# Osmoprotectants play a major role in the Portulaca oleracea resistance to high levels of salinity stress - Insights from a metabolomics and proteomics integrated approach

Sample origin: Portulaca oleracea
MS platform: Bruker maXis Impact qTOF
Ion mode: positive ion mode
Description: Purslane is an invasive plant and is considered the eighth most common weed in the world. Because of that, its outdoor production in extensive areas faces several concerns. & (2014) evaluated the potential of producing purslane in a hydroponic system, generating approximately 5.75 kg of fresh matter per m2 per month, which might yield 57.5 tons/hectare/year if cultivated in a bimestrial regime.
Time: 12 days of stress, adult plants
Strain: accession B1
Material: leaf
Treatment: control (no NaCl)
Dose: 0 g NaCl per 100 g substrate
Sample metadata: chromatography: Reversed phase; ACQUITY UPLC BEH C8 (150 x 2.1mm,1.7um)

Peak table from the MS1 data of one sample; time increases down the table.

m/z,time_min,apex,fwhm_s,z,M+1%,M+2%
310.203,4.58,8.7e2,9,-,-,-
662.151,4.60,1.0e3,6,3,87,-
913.668,4.61,9.9e2,16,-,-,-
335.260,4.61,1.6e3,10,-,-,-
954.687,4.62,1.2e3,59,-,-,-
797.919,4.63,9.1e2,2,-,-,-
875.306,4.64,1.2e3,23,-,-,-
894.655,4.64,1.1e3,7,-,-,-
573.490,4.65,9.7e2,9,-,-,-
345.135,4.65,9.5e2,9,-,-,-
816.596,4.66,1.2e3,19,-,-,-
473.833,4.66,8.7e2,4,-,-,-
299.260,4.66,8.1e2,9,-,-,-
797.248,4.66,8.0e2,5,-,-,-
482.407,4.66,1.5e3,4,-,-,-
838.602,4.66,1.4e3,43,-,-,-
642.804,4.66,1.0e3,9,-,-,-
438.380,4.67,1.1e3,94,-,-,-
306.894,4.67,1.0e3,4,-,-,-
363.312,4.67,8.6e2,4,-,-,-
471.398,4.68,9.7e2,9,-,-,-
759.577,4.68,8.9e2,4,-,-,-
984.711,4.68,8.3e2,6,-,-,-
415.432,4.69,1.4e3,12,-,-,-
410.388,4.69,8.4e2,10,-,-,-
409.384,4.70,1.8e3,16,-,-,-
455.424,4.70,1.5e3,8,-,-,-
739.874,4.70,8.7e2,16,-,-,-
658.480,4.70,7.8e2,2,-,-,-
1012.729,4.71,9.9e2,59,-,-,-
484.453,4.71,9.7e2,6,-,-,-
397.273,4.72,1.0e3,23,-,-,-
464.417,4.73,1.2e3,10,-,-,-
894.655,4.73,1.0e3,6,-,-,-
1042.252,4.73,8.6e2,14,2,81,-
925.664,4.74,1.2e3,48,-,-,-
839.103,4.74,1.0e3,33,-,-,-
661.816,4.74,9.8e2,23,-,-,-
657.476,4.75,1.7e3,10,-,-,-
819.585,4.75,8.1e2,5,-,-,-
428.398,4.75,1.5e3,13,-,-,-
363.400,4.75,8.6e2,8,-,-,-
468.391,4.76,1.0e3,27,-,-,-
979.688,4.76,9.2e2,7,-,-,-
797.916,4.76,8.5e2,16,-,-,-
359.317,4.76,8.5e2,21,-,-,-
300.896,4.77,1.1e3,18,-,-,-
777.899,4.77,1.0e3,15,-,-,-
354.285,4.77,8.5e2,34,-,-,-
662.150,4.78,1.1e3,10,-,-,-
752.039,4.79,9.3e2,5,-,-,-
445.369,4.80,1.4e3,12,-,-,-
617.515,4.80,1.4e3,10,-,-,-
306.895,4.80,9.5e2,6,-,-,-
424.365,4.80,7.8e2,4,-,-,-
486.308,4.80,1.1e3,51,-,-,-
759.567,4.80,1.0e3,6,-,-,-
720.527,4.80,9.8e2,22,-,-,-
297.243,4.80,9.7e2,45,-,-,-
817.264,4.80,8.9e2,3,-,-,-
325.203,4.80,8.4e2,5,-,-,-
300.930,4.80,7.9e2,11,-,-,-
700.508,4.81,9.8e2,5,-,-,-
1041.749,4.81,9.4e2,11,-,-,-
797.247,4.81,8.4e2,7,3,178,-
368.426,4.82,9.3e2,12,-,-,-
758.887,4.83,1.4e3,45,-,-,-
995.663,4.83,9.3e2,8,-,-,-
1100.292,4.83,9.1e2,11,-,-,-
1070.769,4.84,1.1e3,17,1,53,-
983.707,4.85,1.1e3,55,1,62,-
406.330,4.85,9.2e2,24,-,-,-
835.943,4.85,9.9e2,14,-,-,-
490.863,4.85,8.4e2,6,-,-,-
751.539,4.86,8.4e2,5,-,-,-
424.364,4.87,7.9e2,3,-,-,-
897.145,4.88,1.1e3,52,-,-,-
661.815,4.88,8.0e2,13,3,101,-
550.631,4.89,8.2e2,7,-,-,-
483.381,4.90,1.2e3,13,-,-,-
684.205,4.90,8.8e2,6,-,-,-
855.957,4.90,9.8e2,12,-,-,-
836.611,4.91,1.1e3,17,-,-,-
800.621,4.91,1.0e3,6,-,-,-
867.625,4.91,9.6e2,3,-,-,-
739.205,4.92,1.2e3,26,-,-,-
822.644,4.92,1.2e3,11,1,67,-
1071.271,4.92,1.1e3,20,-,-,-
762.898,4.93,1.5e3,8,-,-,-
324.153,4.93,1.1e3,23,-,-,-
473.830,4.93,9.3e2,15,-,-,-
295.301,4.93,9.0e2,23,-,-,-
496.422,4.93,7.8e2,6,-,-,-
763.010,4.94,1.3e3,4,-,-,-
936.534,4.94,9.9e2,14,-,-,-
1100.294,4.94,9.0e2,8,-,-,-
763.252,4.94,8.0e2,3,-,-,-
372.320,4.95,1.1e3,17,-,-,-
868.125,4.95,1.0e3,39,-,-,-
339.346,4.96,1.4e3,88,-,-,-
